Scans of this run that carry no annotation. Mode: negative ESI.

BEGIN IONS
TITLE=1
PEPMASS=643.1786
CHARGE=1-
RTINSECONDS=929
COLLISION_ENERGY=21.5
364.4330 2
241.2325 2
196.9278 2
166.0287 2
158.9745 100
115.9194 45
100.9321 18
END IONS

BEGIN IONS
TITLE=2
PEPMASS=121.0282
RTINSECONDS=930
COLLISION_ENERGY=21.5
121.0282 100
94.0283 3
76.0387 3
END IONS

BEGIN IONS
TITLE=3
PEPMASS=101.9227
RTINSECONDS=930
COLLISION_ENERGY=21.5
101.9227 86
99.9244 100
95.9451 3
57.0332 6
END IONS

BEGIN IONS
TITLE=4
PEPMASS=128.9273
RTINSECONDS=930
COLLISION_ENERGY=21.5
99.9246 87
85.0280 100
59.8994 19
END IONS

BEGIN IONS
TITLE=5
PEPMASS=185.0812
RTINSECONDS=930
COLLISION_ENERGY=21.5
185.0809 84
160.9556 11
160.9424 9
156.8938 100
141.0911 95
141.0346 8
140.8988 77
134.0890 9
125.0959 26
97.0644 12
END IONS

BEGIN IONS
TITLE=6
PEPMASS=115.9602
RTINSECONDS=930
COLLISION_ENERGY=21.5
99.9244 100
71.0581 6
END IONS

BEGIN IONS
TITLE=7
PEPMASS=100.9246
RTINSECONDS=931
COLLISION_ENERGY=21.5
100.9246 100
70.0581 6
70.0537 4
END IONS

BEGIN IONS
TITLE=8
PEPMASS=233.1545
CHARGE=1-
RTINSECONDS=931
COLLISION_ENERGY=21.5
233.1541 100
219.0202 2
188.9411 2
164.8892 1
86.0415 1
83.0436 1
80.8708 1
51.9785 1
END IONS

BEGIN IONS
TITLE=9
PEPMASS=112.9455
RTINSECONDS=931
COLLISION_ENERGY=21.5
68.9943 100
END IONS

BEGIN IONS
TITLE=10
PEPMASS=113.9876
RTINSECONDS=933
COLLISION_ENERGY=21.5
113.9876 18
97.9299 29
71.0488 2
69.9976 100
68.9942 99
END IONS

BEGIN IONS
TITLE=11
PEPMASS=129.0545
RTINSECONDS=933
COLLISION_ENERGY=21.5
129.0542 18
99.9244 100
85.0281 48
84.9372 29
52.9934 16
END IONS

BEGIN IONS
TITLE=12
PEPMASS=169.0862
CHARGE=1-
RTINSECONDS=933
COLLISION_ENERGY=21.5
169.0864 50
125.0959 100
125.0596 15
97.0645 8
83.0486 7
71.0486 8
70.0362 11
70.0319 43
END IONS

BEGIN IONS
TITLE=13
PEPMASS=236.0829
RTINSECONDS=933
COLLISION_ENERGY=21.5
236.0828 18
194.0333 7
190.9282 10
178.0400 100
176.0245 77
174.0088 26
135.9925 8
112.9837 7
107.9246 9
103.9189 22
91.9299 17
79.9660 7
70.0417 68
70.0376 16
END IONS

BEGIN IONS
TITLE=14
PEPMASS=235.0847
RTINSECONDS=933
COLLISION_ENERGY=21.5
229.8300 20
193.8308 16
178.0387 16
176.0243 27
173.0112 36
146.9585 63
145.0157 100
128.9843 27
103.9187 37
95.1283 16
90.9321 41
70.9472 85
END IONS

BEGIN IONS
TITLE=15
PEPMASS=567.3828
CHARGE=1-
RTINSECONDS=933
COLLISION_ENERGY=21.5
567.3810 100
521.3434 13
445.0478 4
186.8978 4
73.9689 3
63.0440 7
END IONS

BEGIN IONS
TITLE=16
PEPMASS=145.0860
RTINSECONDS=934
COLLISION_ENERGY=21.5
116.9273 4
116.9196 11
115.9193 100
101.9323 7
101.0596 3
100.9322 62
99.9243 6
83.0487 4
71.0583 3
END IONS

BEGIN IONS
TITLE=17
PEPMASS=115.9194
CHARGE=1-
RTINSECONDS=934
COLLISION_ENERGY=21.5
115.9194 100
99.9243 11
END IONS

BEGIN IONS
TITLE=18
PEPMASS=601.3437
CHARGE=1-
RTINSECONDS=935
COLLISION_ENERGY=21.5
565.4577 2
565.3667 100
565.2758 4
537.3330 3
493.0842 2
235.8693 2
END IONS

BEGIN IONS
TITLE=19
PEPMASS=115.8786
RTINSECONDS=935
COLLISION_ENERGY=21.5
99.9244 100
END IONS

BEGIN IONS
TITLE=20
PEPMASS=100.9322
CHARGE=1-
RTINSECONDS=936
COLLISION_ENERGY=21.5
101.0231 1
100.9322 100
100.9247 25
100.8985 1
99.9244 29
END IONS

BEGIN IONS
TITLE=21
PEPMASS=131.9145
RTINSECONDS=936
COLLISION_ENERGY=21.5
115.9194 100
100.9323 5
99.9244 7
END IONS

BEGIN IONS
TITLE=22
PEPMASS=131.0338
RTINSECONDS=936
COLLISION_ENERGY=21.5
131.0339 17
113.9250 100
113.0229 5
99.9244 27
98.9378 8
87.0436 43
85.0643 10
END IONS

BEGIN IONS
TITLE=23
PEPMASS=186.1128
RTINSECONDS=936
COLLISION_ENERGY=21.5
186.1127 100
158.8919 14
142.8968 12
125.0959 56
END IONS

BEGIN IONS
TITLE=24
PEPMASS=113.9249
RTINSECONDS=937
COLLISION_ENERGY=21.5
113.9249 100
97.9300 12
69.9976 54
68.9943 60
59.0487 2
57.0331 2
END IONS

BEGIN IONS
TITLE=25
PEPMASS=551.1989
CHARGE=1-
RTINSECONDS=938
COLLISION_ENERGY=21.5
421.2557 3
250.7474 3
241.1051 3
231.9504 3
112.9842 100
68.9943 7
68.9564 79
67.0129 3
END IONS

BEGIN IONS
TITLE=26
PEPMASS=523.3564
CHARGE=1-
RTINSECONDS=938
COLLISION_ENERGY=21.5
523.3557 100
198.1491 2
118.8929 2
END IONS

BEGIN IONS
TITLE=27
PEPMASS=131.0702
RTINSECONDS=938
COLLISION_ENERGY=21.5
131.0701 29
113.9249 100
99.9244 29
87.0437 33
85.0643 13
END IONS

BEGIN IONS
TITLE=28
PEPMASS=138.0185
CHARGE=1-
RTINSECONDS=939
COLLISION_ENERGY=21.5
138.0184 100
108.0202 9
70.0688 12
70.0645 11
END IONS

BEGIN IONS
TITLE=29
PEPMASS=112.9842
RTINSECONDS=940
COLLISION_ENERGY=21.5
112.9842 10
68.9943 100
END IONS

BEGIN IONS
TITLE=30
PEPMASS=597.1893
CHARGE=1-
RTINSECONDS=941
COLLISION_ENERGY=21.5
404.4651 3
360.4043 3
336.7777 3
222.7491 2
196.0711 2
158.9745 100
149.1234 3
131.0589 2
115.9193 48
112.9840 13
100.9323 20
END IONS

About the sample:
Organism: Solanum lycopersicum
Mass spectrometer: Thermo Q Exactive Plus Orbitrap
Preparation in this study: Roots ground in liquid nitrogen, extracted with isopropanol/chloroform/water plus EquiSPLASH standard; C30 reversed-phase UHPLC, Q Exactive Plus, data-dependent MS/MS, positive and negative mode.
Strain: Moneymaker
Material: roots
Extract: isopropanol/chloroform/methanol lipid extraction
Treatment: control (no waterlogging)
Method: C30 reversed phase, negative mode
Title: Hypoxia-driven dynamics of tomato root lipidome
